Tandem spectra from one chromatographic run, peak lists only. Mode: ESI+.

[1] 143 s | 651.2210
- strong: 337.104
- medium: 338.104, 339.101, 386.848, 388.856, 431.971, 449.923, 457.863, 479.003, 547.911

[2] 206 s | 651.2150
- strong: 337.106
- medium: 86.097, 151.901, 202.126, 263.082, 339.106, 405.946, 419.974, 447.022, 615.259

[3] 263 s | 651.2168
- strong: 337.104
- medium: 151.067, 171.060, 234.884, 319.116, 338.108, 340.987, 351.119, 464.238, 465.217

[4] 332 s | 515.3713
- strong: 515.368
- medium: 345.242
- weak: 200.046, 255.046, 262.032, 289.180, 327.231, 346.242, 347.259, 417.095

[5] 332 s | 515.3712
- strong: 515.372
- medium: 289.177, 345.238
- weak: 101.060, 107.088, 155.087, 193.117, 277.172, 290.179, 346.244

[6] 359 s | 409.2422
- strong: 337.712, 373.228, 409.238
- medium: 125.094, 238.187, 297.190, 308.696, 316.196, 325.186, 361.228

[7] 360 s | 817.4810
- strong: 817.487
- medium: 110.918, 133.104, 181.053, 225.126, 432.140, 474.853, 517.171, 575.326, 660.144

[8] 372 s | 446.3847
- strong: 446.388
- medium: 79.055, 87.049, 135.083, 175.032, 203.012, 214.988, 361.191, 371.183, 408.312

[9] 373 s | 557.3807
- strong: 557.381
- medium: 79.059, 109.100, 124.038, 211.112, 225.084, 226.087, 313.115, 360.715, 497.366

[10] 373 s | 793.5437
- strong: 213.125, 229.151, 328.224, 329.230, 385.266, 427.288, 542.359, 779.528
- medium: 428.294, 557.365

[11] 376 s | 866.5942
- strong: 158.120, 206.085, 238.107, 258.109, 264.123, 290.140, 295.205, 593.353
- medium: 316.156, 320.220

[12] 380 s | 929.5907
- strong: 929.591
- weak: 128.079, 159.124, 290.141, 312.163, 375.000, 405.310, 492.002, 531.407, 546.349

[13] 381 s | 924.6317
- strong: 922.007
- medium: 158.118, 238.110, 242.178, 264.123, 290.140, 923.008
- weak: 342.167, 346.242, 843.546

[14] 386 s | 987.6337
- strong: 987.631
- medium: 158.124, 196.115
- weak: 159.119, 203.015, 206.087, 226.763, 295.232, 330.180, 400.223

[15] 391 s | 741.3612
- strong: 337.105, 367.225, 427.247
- medium: 338.110, 368.229, 428.249
- weak: 237.189, 349.239, 364.201, 535.452

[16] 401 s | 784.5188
- strong: 784.516
- medium: 151.153, 219.069, 337.107, 338.232, 347.089, 373.235, 427.989, 593.286, 679.264

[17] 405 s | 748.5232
- strong: 111.045, 115.118, 137.056, 153.051, 155.110, 189.092, 282.136, 327.019, 435.195, 618.784

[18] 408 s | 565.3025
- strong: 339.288
- medium: 249.005, 340.294, 565.303
- weak: 58.989, 95.061, 230.991, 265.772, 341.291, 467.339

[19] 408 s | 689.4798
- strong: 689.477
- medium: 105.070, 107.047, 147.051, 191.005, 279.231, 332.270, 337.108, 369.240, 373.236

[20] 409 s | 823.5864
- strong: 115.113, 128.075, 199.172, 206.082, 225.186, 238.109, 251.204, 258.111, 264.124, 518.326

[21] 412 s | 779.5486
- strong: 779.548
- medium: 369.240, 373.236, 374.239, 429.263
- weak: 143.146, 238.213, 372.223, 375.249, 430.269

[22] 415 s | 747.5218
- strong: 747.525
- medium: 95.052, 95.086, 102.064, 257.129, 295.160, 371.243, 437.229, 588.883, 596.406

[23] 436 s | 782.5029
- strong: 782.502
- medium: 337.107
- weak: 84.084, 136.964, 351.236, 411.244, 471.279, 655.437, 656.434, 750.489

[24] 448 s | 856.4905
- strong: 798.533, 799.535
- medium: 800.536
- weak: 93.072, 195.098, 252.127, 408.260, 584.401, 820.452, 856.500

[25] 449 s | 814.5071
- strong: 814.507
- weak: 143.074, 189.106, 220.125, 249.131, 297.134, 335.146, 717.583, 794.644, 799.536

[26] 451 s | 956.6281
- strong: 956.628
- medium: 178.078, 178.123, 182.116, 207.142, 239.119, 264.120, 326.164, 678.430, 798.521

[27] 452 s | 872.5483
- strong: 872.547
- weak: 99.084, 101.064, 156.105, 259.292, 325.701, 336.199, 714.461, 761.539, 870.942

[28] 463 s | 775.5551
- strong: 775.557
- medium: 754.578
- weak: 105.033, 111.119, 199.148, 267.252, 399.309, 426.818, 548.321, 565.491

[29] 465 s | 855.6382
- strong: 143.143, 169.087, 279.160, 279.231
- medium: 143.071, 206.082, 221.126, 253.137, 253.217, 265.126

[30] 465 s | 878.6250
- strong: 878.627
- medium: 153.094
- weak: 117.057, 201.122, 203.137, 279.244, 281.234, 311.166, 496.164, 554.954

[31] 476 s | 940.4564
- strong: 940.460
- medium: 279.068, 890.419
- weak: 151.011, 371.704, 528.922, 601.224, 638.436, 699.115, 794.326

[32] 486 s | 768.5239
- strong: 768.523
- weak: 84.085, 101.138, 221.135, 264.122, 337.103, 546.790, 637.467, 736.500, 736.543

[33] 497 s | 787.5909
- strong: 171.174, 787.589
- medium: 101.059, 143.071, 172.176, 195.101, 201.116, 253.144, 253.186, 317.183

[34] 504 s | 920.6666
- strong: 171.176, 206.083, 223.205, 238.112, 255.227, 264.122, 281.247, 290.135, 307.263, 316.159

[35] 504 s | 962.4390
- strong: 962.443
- medium: 167.077, 175.009, 296.052, 338.104, 359.143, 512.008, 725.663, 959.674, 960.414

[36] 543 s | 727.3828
- strong: 337.108
- medium: 132.985, 133.099, 338.111, 390.909, 553.224, 623.472
- weak: 279.826, 326.815, 403.216

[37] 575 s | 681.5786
- strong: 248.237
- medium: 132.066, 150.085, 175.151, 184.891, 265.024, 344.004, 380.286, 436.299, 514.495

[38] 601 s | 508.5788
- strong: 508.585
- medium: 89.066, 104.011, 125.038, 140.073, 207.097, 220.860, 272.979, 283.268, 471.335

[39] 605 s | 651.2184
- strong: 337.107
- medium: 124.089, 153.055, 190.132, 191.946, 194.056, 219.059, 371.168, 386.860, 426.157

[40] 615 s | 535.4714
- strong: 535.470
- medium: 187.075, 282.281, 282.316, 283.284, 284.299, 444.359, 529.138
- weak: 225.875, 302.964

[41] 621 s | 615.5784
- strong: 615.580
- medium: 138.908, 237.112, 237.152, 309.292, 349.203, 481.328, 488.168, 533.268, 575.434

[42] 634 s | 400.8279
- strong: 399.215, 399.308
- medium: 101.079, 134.035, 143.008, 148.041, 168.051, 206.892, 257.047, 341.329

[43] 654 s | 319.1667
- strong: 319.165
- medium: 107.066, 111.054, 148.934, 209.112, 213.112, 233.080, 236.113, 237.121, 303.153

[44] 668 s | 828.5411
- strong: 166.099
- medium: 108.059, 124.089, 163.101, 164.122, 165.115, 167.078, 167.102, 233.027
- weak: 226.948

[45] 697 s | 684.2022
- strong: 355.070, 359.031, 429.088
- medium: 149.045, 225.042, 227.042, 299.065, 360.029, 430.084, 552.325

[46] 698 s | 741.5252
- strong: 741.525
- medium: 87.043, 655.490, 656.506
- weak: 117.088, 222.962, 233.026, 254.113, 308.113, 420.900

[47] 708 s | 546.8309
- strong: 82.948, 124.078, 147.016, 206.897, 216.929, 219.931, 295.896, 337.108, 371.159, 372.169

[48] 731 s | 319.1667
- strong: 319.166
- medium: 107.043, 113.059, 135.081, 150.106, 213.113, 215.096, 223.990, 260.150, 279.121

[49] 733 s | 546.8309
- strong: 128.949, 190.023, 216.921, 218.918, 233.025, 247.000, 256.827, 362.931, 363.181, 487.292

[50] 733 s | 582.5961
- strong: 281.296, 282.280, 299.306
- medium: 135.003, 158.967, 176.065, 365.131, 537.534, 579.484, 580.497

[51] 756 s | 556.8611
- strong: 90.980, 158.965, 182.084, 197.082, 216.924, 226.949, 237.072, 245.112, 268.852, 295.153

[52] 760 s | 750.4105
- strong: 709.382, 710.384, 711.382
- medium: 218.919, 254.067, 351.161, 455.163, 511.609, 712.377, 713.502

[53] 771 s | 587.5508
- strong: 587.548
- medium: 132.992, 147.017, 218.919, 221.925, 271.125, 277.176, 283.267, 298.286, 346.186

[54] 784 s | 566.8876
- strong: 158.965, 226.953
- medium: 90.979, 138.078, 174.940, 185.894, 217.139, 282.276, 291.056, 327.347

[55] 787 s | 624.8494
- strong: 158.967, 216.922, 226.951
- medium: 90.976, 218.920, 256.110, 362.935, 411.411, 433.395, 503.311

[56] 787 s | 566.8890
- strong: 158.965, 226.953
- medium: 90.979, 149.814, 176.978, 208.894, 227.956, 251.134, 311.314, 528.282

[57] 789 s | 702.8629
- strong: 226.953
- medium: 90.877, 90.978, 106.957, 212.092, 294.937, 382.342, 492.157, 565.125, 637.274

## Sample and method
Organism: Porites
Acquired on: maXis
Study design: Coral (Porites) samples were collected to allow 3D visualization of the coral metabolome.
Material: coral tissue
Dataset: 3D Coral Metabolomics
Repository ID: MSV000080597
